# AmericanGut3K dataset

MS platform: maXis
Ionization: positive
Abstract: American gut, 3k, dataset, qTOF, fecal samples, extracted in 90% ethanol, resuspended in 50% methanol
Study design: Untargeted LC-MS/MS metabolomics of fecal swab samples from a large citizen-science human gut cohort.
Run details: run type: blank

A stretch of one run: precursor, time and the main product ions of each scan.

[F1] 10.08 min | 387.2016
+++, 33-100%: [387.1983 / 385.2529 / 385.2894]
++, 8-33%: [341.1918 / 283.1474]
+, 0-8%: [345.2735 / 216.9681 / 253.1022 / 283.1013 / 80.9481 / 316.9817]

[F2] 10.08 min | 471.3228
+++, 33-100%: [469.3647 / 305.1414 / 107.0872 / 467.6589 / 468.3162 / 121.0996 / 197.9990 / 318.8962 / 279.0844 / 304.9635 / 367.2458 / 468.8113 / 333.1512 / 469.2450 / 333.1129 / 469.0060 / 273.0937 / 423.3271]

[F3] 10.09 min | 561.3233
+++, 33-100%: [561.3251 / 559.3839 / 559.5172]
++, 8-33%: [559.3182 / 310.3086 / 515.3188 / 299.3088 / 459.2791 / 559.4736]
+, 0-8%: [558.4506 / 421.2326 / 81.0269 / 190.9003 / 321.1844 / 536.8704 / 258.9543 / 558.3502 / 99.0818 / 149.0274 / 308.9672 / 401.2074 / 503.2214 / 302.9609 / 309.3345 / 361.1743 / 417.2631 / 90.9767 / 349.1973 / 491.1328 / 520.9953 / 82.9438 / 396.0873 / 559.1212 / 421.2973 / 557.6207 / 226.8783]

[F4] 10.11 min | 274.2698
+++, 33-100%: [274.2737]
++, 8-33%: [256.2623]
+, 0-8%: [106.9496 / 202.1394 / 140.9736]

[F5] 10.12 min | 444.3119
+++, 33-100%: [399.2479]
++, 8-33%: [299.1700 / 400.2514 / 107.9670 / 199.0726 / 341.2032 / 430.4442 / 80.9473 / 369.2176 / 88.0499 / 225.0862 / 367.3450 / 166.0615 / 183.0725 / 385.1490 / 264.1704 / 101.0954 / 190.8998 / 343.0213 / 371.2408 / 415.2759 / 442.2907 / 395.1198 / 353.2271 / 132.9864 / 160.0930 / 237.1010 / 441.4535]
+, 0-8%: [373.1978 / 375.1514]

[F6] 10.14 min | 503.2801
+++, 33-100%: [503.2865]
++, 8-33%: [501.3770 / 501.3309 / 457.2784]
+, 0-8%: [101.0704 / 437.1957 / 321.1456 / 501.2218 / 501.2943 / 458.2816 / 458.9995 / 436.2300 / 345.1997 / 251.2166 / 485.2882 / 244.1728 / 169.0646 / 281.1852 / 285.1335 / 500.3534 / 445.2360 / 483.4146 / 211.0587 / 242.9312 / 348.9179 / 165.9240 / 234.1792 / 161.0736 / 500.9709 / 133.0830 / 394.8889 / 418.9475 / 232.1328 / 283.2569 / 333.2025 / 399.2371]

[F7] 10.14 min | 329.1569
+++, 33-100%: [329.1582]
++, 8-33%: [310.3086 / 158.9633 / 311.3159 / 327.1422 / 326.3791 / 327.2401]
+, 0-8%: [197.1202 / 142.9389 / 95.0503 / 209.0288 / 327.3773]

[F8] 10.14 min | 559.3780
+++, 33-100%: [559.3814]
++, 8-33%: [557.5038 / 515.3209 / 87.0431 / 457.2710 / 243.1251 / 226.1077 / 160.1357]
+, 0-8%: [226.9550 / 536.3535 / 528.5924 / 101.0952 / 541.4948 / 557.3737 / 203.1359 / 236.1015 / 556.3708 / 546.2764 / 555.3105 / 383.2690 / 421.2268 / 161.0844 / 177.1224 / 184.8879 / 248.8726 / 390.0060 / 490.8546 / 492.9301 / 556.4485 / 557.4463 / 285.2959 / 327.8900 / 333.9920 / 472.9594 / 556.9805 / 190.9026]

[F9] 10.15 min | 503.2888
+++, 33-100%: [501.3791 / 501.3274 / 457.2718]
++, 8-33%: [496.7664 / 293.2160 / 458.2741 / 276.9476 / 87.0465 / 488.6856 / 231.0572 / 329.2901 / 399.1735 / 169.0496 / 338.1631 / 437.2000 / 440.2056 / 500.3549 / 500.5028 / 369.2319 / 399.2262 / 191.9005 / 312.8951 / 429.9222 / 210.1160 / 335.8866 / 343.2216 / 369.7564 / 452.3902 / 501.2248 / 286.8087 / 336.2791 / 349.1766 / 447.2268 / 459.2814 / 255.1491 / 500.3110]

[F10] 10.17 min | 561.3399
+++, 33-100%: [559.3824 / 559.5174]
++, 8-33%: [559.3260 / 310.3115 / 282.2823 / 177.0505 / 166.0968 / 403.0360 / 179.2112 / 241.0805 / 265.9995]
+, 0-8%: [397.2131 / 215.0851 / 297.8703 / 446.2535 / 536.8770 / 559.1722 / 559.8118 / 125.0881 / 385.2321 / 457.8184 / 507.4158 / 139.0700 / 322.9591 / 439.8414 / 459.2829 / 515.3325 / 158.9648 / 493.1901 / 519.2377 / 519.7788 / 558.3920 / 237.1123 / 236.9080 / 375.2062 / 226.1139]

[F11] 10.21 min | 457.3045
+++, 33-100%: [455.3326 / 190.8989]
++, 8-33%: [107.9634 / 454.3537 / 184.8883 / 187.0337 / 399.2518 / 163.0017 / 286.9875 / 455.1858 / 222.9746 / 454.9665 / 455.4293 / 242.0360 / 387.0014 / 400.9773 / 415.1953 / 420.2390 / 455.2594 / 153.0876 / 414.9249 / 436.4204 / 218.9288 / 354.8458 / 377.1599 / 455.0992 / 337.3074 / 438.9954 / 147.0510 / 226.9480 / 353.2232 / 360.2345 / 413.2374 / 402.9529 / 282.9833 / 329.1731]

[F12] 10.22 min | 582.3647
+++, 33-100%: [582.3651]
++, 8-33%: [87.0448 / 580.4755 / 190.8994 / 580.0587 / 99.1170 / 204.0051 / 558.7484 / 580.3393 / 580.5687 / 343.1470 / 274.1759 / 574.8856 / 356.1920 / 580.6459 / 302.1978 / 400.3001 / 513.1587 / 545.0052 / 563.5720 / 158.9635 / 259.1654 / 346.0327 / 80.9468 / 322.2049 / 350.2463 / 559.3542 / 208.9059 / 281.2910 / 282.2300 / 361.1053 / 535.2969 / 579.4350 / 145.0823 / 523.2495 / 579.1956]

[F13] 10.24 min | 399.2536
+++, 33-100%: [299.1605 / 399.2533 / 199.0690]
++, 8-33%: [101.0940 / 397.2609]
+, 0-8%: [90.9782 / 355.2036 / 184.8885 / 296.1967 / 89.0571 / 253.1826 / 285.1459 / 232.9034 / 94.0351 / 235.0544 / 271.0532 / 83.0827 / 200.0793 / 357.1855 / 165.8403 / 80.9522 / 243.0915 / 296.3040 / 311.2929 / 380.3070 / 284.8047 / 336.3293 / 229.0683 / 273.0319 / 170.0916 / 290.9143 / 295.2030]

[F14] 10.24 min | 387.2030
+++, 33-100%: [385.2930 / 385.2540 / 341.1966]
++, 8-33%: [304.9869 / 261.1181 / 338.8752 / 218.9172 / 82.9456 / 159.0504 / 300.0116 / 347.0155 / 234.9070 / 270.9868 / 317.9272 / 330.9322 / 273.0283 / 342.1978 / 283.1443 / 371.2201 / 296.3253 / 385.1939]

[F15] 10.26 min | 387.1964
+++, 33-100%: [387.1987 / 385.2587]
++, 8-33%: [385.2944 / 341.1945]
+, 0-8%: [252.9732 / 346.9853 / 163.0013 / 218.9287 / 385.1769 / 203.9731 / 318.9596 / 318.9796 / 346.2387 / 190.8991 / 248.8587 / 384.2663 / 150.9363 / 319.1812 / 324.3275 / 325.2192 / 342.7607]

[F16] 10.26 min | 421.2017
+++, 33-100%: [321.1444 / 221.0515 / 146.9822]
++, 8-33%: [322.1533 / 419.2674 / 354.9747]
+, 0-8%: [375.9350 / 281.0763 / 85.1008 / 90.9751 / 418.9983 / 321.1958 / 333.1547 / 363.9143 / 218.9111 / 245.2199 / 285.0693 / 104.0044 / 203.0386 / 158.9615 / 252.1379 / 254.9470 / 321.0279 / 383.9324 / 164.9905 / 321.3667 / 416.2944 / 106.9675 / 109.9914 / 187.0003 / 416.5058]

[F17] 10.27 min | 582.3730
+++, 33-100%: [582.3685]
++, 8-33%: [579.3488 / 81.0315 / 538.9984 / 580.5321 / 204.1471 / 580.3884 / 345.2202 / 80.9518]
+, 0-8%: [222.9851 / 276.8394 / 579.6641 / 579.2733 / 579.9193 / 513.3535 / 437.7372 / 573.3708 / 309.1348 / 499.3181 / 537.9825 / 162.9951 / 229.1395 / 460.3012 / 556.9694 / 97.0659 / 411.2767 / 461.2412 / 579.8701 / 140.9851 / 186.1225 / 479.1593]

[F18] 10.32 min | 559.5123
+++, 33-100%: [559.5177]
++, 8-33%: [457.2831 / 557.4178 / 515.3192 / 557.3564 / 556.8579 / 540.4304]
+, 0-8%: [160.9740 / 517.3320 / 515.0771 / 175.1327 / 235.1581 / 494.2506 / 237.1137 / 299.2539 / 321.1410 / 343.7240 / 381.0426 / 389.0848 / 390.9951 / 392.9149 / 534.3353 / 263.1274 / 319.2115 / 213.0027 / 557.0358 / 80.0564 / 87.9767 / 137.0907 / 289.0375 / 557.3033 / 477.2462 / 501.2933 / 526.8464 / 87.0433 / 203.1224]

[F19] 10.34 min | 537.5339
+++, 33-100%: [282.2789 / 537.5403 / 299.3044]
++, 8-33%: [281.2922 / 283.2843 / 381.8061 / 417.2314 / 504.3333 / 111.1223 / 494.9634 / 253.2463]
+, 0-8%: [170.0921 / 246.9634 / 300.9860 / 347.0397 / 535.8238 / 257.7962 / 281.2593 / 479.3223 / 507.3079 / 535.3235 / 534.3826 / 307.1932 / 489.7934 / 149.0920 / 283.8833 / 207.2116 / 379.1036 / 515.0312 / 239.1541 / 370.9715 / 242.8530 / 283.2575 / 468.9667 / 176.9680 / 275.1763]

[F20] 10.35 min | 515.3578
+++, 33-100%: [515.3531]
+, 0-8%: [90.9791 / 512.4052 / 513.3444 / 216.9220 / 206.1461 / 232.2393 / 244.0862 / 277.9351 / 421.1427 / 381.1997 / 188.0265 / 393.9368 / 140.0660 / 388.2718 / 233.1708 / 513.8142 / 242.8489 / 256.2616 / 467.3771 / 417.3565 / 495.4057 / 346.0818 / 352.0337 / 381.1732 / 411.9928 / 185.0202 / 410.3266 / 457.2815 / 244.1514 / 364.9023 / 431.0000 / 471.2977 / 513.4055 / 219.0839]

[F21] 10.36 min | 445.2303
+++, 33-100%: [443.2993 / 443.3305]
++, 8-33%: [399.2408 / 107.9655 / 82.9442 / 181.9640 / 443.1445 / 400.2454 / 406.8887 / 184.9869 / 406.9637 / 185.8859 / 254.9445 / 406.9983 / 443.0260 / 261.9188 / 428.8933 / 170.9594 / 341.1913 / 443.4171 / 311.1775 / 299.1575 / 276.9465 / 442.2841 / 443.2357 / 226.9558 / 386.9720]

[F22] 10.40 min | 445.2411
+++, 33-100%: [445.2402]
++, 8-33%: [443.3072 / 199.0741]
+, 0-8%: [399.2588 / 400.2514 / 377.0413 / 233.0743 / 382.9867 / 247.0939 / 341.1892 / 259.9564 / 369.1494 / 443.1776 / 319.0496 / 285.1309 / 80.9485 / 182.9564 / 308.2689 / 386.2555 / 384.2708 / 216.9216 / 275.1700 / 398.7637 / 400.3964 / 353.2231]

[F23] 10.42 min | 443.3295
+++, 33-100%: [399.2418 / 441.2790]
++, 8-33%: [400.2472 / 441.3170 / 299.1583 / 187.1449 / 299.2462 / 301.1675 / 308.0037 / 311.1826 / 80.9479 / 98.9820 / 152.1107 / 199.0750 / 221.1388 / 344.2287 / 359.0371 / 244.2099 / 216.9286 / 234.1792 / 175.0362 / 190.8954 / 441.2188 / 180.9852 / 181.0547 / 305.0813 / 341.1867 / 405.1392 / 228.1442 / 384.2120 / 166.1709]

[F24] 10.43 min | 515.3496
+++, 33-100%: [515.3554]
++, 8-33%: [513.3724]
+, 0-8%: [450.9997 / 449.0043 / 329.0044 / 472.9878 / 234.9632 / 457.0219 / 441.1204 / 332.9937 / 450.1735 / 256.2680 / 278.0857 / 327.2112 / 266.1802 / 320.8269 / 341.9857 / 445.2353 / 474.0007 / 128.9535 / 278.1451 / 512.9683 / 255.2330 / 312.9782 / 510.4607 / 495.3548]

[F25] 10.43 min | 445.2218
+++, 33-100%: [443.3329 / 399.2336]
++, 8-33%: [443.2566 / 199.0708 / 333.0649 / 383.2193 / 157.0251 / 107.9677 / 219.0056 / 353.1915 / 276.7791 / 106.9472 / 136.1197 / 198.0128 / 293.0992 / 353.2187 / 332.1828 / 401.2119 / 80.9498 / 309.1284 / 90.9759 / 342.1659 / 400.2569 / 428.9922 / 259.0465 / 376.9581 / 400.2298]
+, 0-8%: [203.1798 / 243.9580 / 384.3358 / 341.1592]
